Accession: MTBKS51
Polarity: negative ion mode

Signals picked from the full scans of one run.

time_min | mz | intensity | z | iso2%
15.23 | 274.797 | 4.6e1 | - | -
15.23 | 684.525 | 2.1e1 | - | -
15.24 | 283.788 | 2.5e1 | - | -
15.24 | 707.500 | 2.2e1 | - | -
15.24 | 276.798 | 1.6e1 | - | -
15.25 | 1119.873 | 3.8e1 | - | -
15.25 | 201.862 | 3.7e1 | - | -
15.25 | 297.796 | 1.7e1 | - | -
15.26 | 966.831 | 2.4e1 | - | -
15.26 | 146.937 | 1.0e1 | - | -
15.26 | 118.934 | 3.6e1 | - | -
15.27 | 697.499 | 3.6e1 | - | -
15.28 | 176.865 | 2.0e1 | - | -
15.29 | 714.210 | 1.3e1 | - | -
15.31 | 374.718 | 2.4e1 | - | -
15.31 | 743.473 | 2.0e1 | - | -
15.31 | 713.188 | 2.9e1 | - | -
15.31 | 838.481 | 2.5e1 | - | -
15.32 | 949.552 | 3.5e1 | - | -
15.32 | 145.931 | 1.7e1 | - | -
15.32 | 996.551 | 1.5e1 | - | -
15.32 | 169.884 | 1.3e1 | - | -
15.34 | 114.938 | 5.3e1 | - | -
15.34 | 742.491 | 4.7e1 | - | -
15.34 | 805.499 | 3.7e1 | - | -
15.35 | 711.512 | 4.5e1 | - | -
15.35 | 965.803 | 3.3e1 | - | -
15.36 | 114.939 | 4.7e1 | - | -
15.36 | 642.437 | 1.9e1 | - | -
15.37 | 184.870 | 2.4e1 | - | -
15.37 | 142.948 | 1.5e1 | - | -
15.37 | 465.341 | 4.0e1 | - | -
15.37 | 201.864 | 3.0e1 | - | -
15.37 | 290.794 | 2.1e1 | - | -
15.37 | 183.863 | 2.0e1 | - | -
15.38 | 216.859 | 7.2e1 | - | -
15.38 | 272.796 | 3.2e1 | - | -
15.38 | 293.187 | 2.3e1 | - | -
15.38 | 172.869 | 1.5e1 | - | -
15.39 | 683.516 | 3.4e1 | - | -
15.39 | 808.489 | 1.1e1 | - | -
15.40 | 451.337 | 5.0e1 | - | -
15.40 | 641.431 | 4.7e1 | - | -
15.40 | 697.508 | 3.9e1 | - | -
15.40 | 118.931 | 3.2e1 | - | -
15.40 | 169.879 | 2.4e1 | - | -
15.40 | 1121.904 | 1.9e1 | - | -
15.42 | 698.483 | 2.0e1 | - | -
15.43 | 485.298 | 3.5e1 | - | -
15.43 | 979.801 | 2.7e1 | - | -
15.43 | 102.938 | 2.2e1 | - | -
15.44 | 145.928 | 1.8e1 | - | -
15.44 | 390.696 | 1.2e1 | - | -
15.45 | 715.411 | 1.7e1 | - | -
15.45 | 841.408 | 1.4e1 | - | -
15.46 | 837.507 | 4.1e1 | 1 | -
15.46 | 201.867 | 3.3e1 | - | -
15.46 | 926.221 | 2.6e1 | - | -
15.46 | 486.295 | 1.1e1 | - | -
15.47 | 791.493 | 6.0e1 | - | -
15.47 | 197.864 | 1.9e1 | - | -
15.47 | 176.864 | 1.9e1 | - | -
15.47 | 358.725 | 1.5e1 | - | -
15.47 | 292.790 | 1.2e1 | - | -
15.48 | 217.860 | 2.3e1 | - | -
15.48 | 886.526 | 1.1e1 | - | -
15.48 | 325.189 | 2.3e1 | - | -
15.48 | 283.783 | 2.1e1 | - | -
15.48 | 806.642 | 2.0e1 | - | -
15.48 | 198.869 | 1.8e1 | - | -
15.49 | 925.240 | 3.4e1 | - | -
15.49 | 183.857 | 1.9e1 | - | -
15.50 | 1133.852 | 3.4e1 | - | -
15.50 | 572.439 | 2.8e1 | - | -
15.50 | 145.930 | 1.7e1 | - | -
15.50 | 1105.864 | 1.2e1 | - | -
15.50 | 189.854 | 1.2e1 | - | -
15.51 | 274.793 | 4.5e1 | - | -
15.51 | 742.484 | 3.7e1 | - | -
15.52 | 274.799 | 4.8e1 | - | -
15.53 | 480.384 | 5.0e1 | - | -
15.53 | 760.483 | 3.9e1 | - | -
15.53 | 118.931 | 3.5e1 | - | -
15.53 | 293.186 | 2.4e1 | - | -
15.53 | 669.523 | 3.5e1 | - | -
15.53 | 705.473 | 2.7e1 | - | -
15.53 | 374.726 | 2.3e1 | - | -
15.53 | 686.512 | 2.2e1 | - | -
15.54 | 759.477 | 4.9e1 | - | -
15.54 | 711.505 | 4.4e1 | - | -
15.54 | 134.899 | 2.6e1 | - | -
15.54 | 951.791 | 2.2e1 | - | -
15.54 | 213.871 | 1.1e1 | - | -
15.56 | 683.512 | 3.7e1 | - | -
15.56 | 926.248 | 2.3e1 | - | -
15.56 | 763.583 | 2.2e1 | - | -
15.56 | 967.796 | 2.0e1 | - | -
15.57 | 184.866 | 3.2e1 | - | -
15.57 | 1134.829 | 2.4e1 | - | -
15.58 | 197.863 | 2.7e1 | - | -
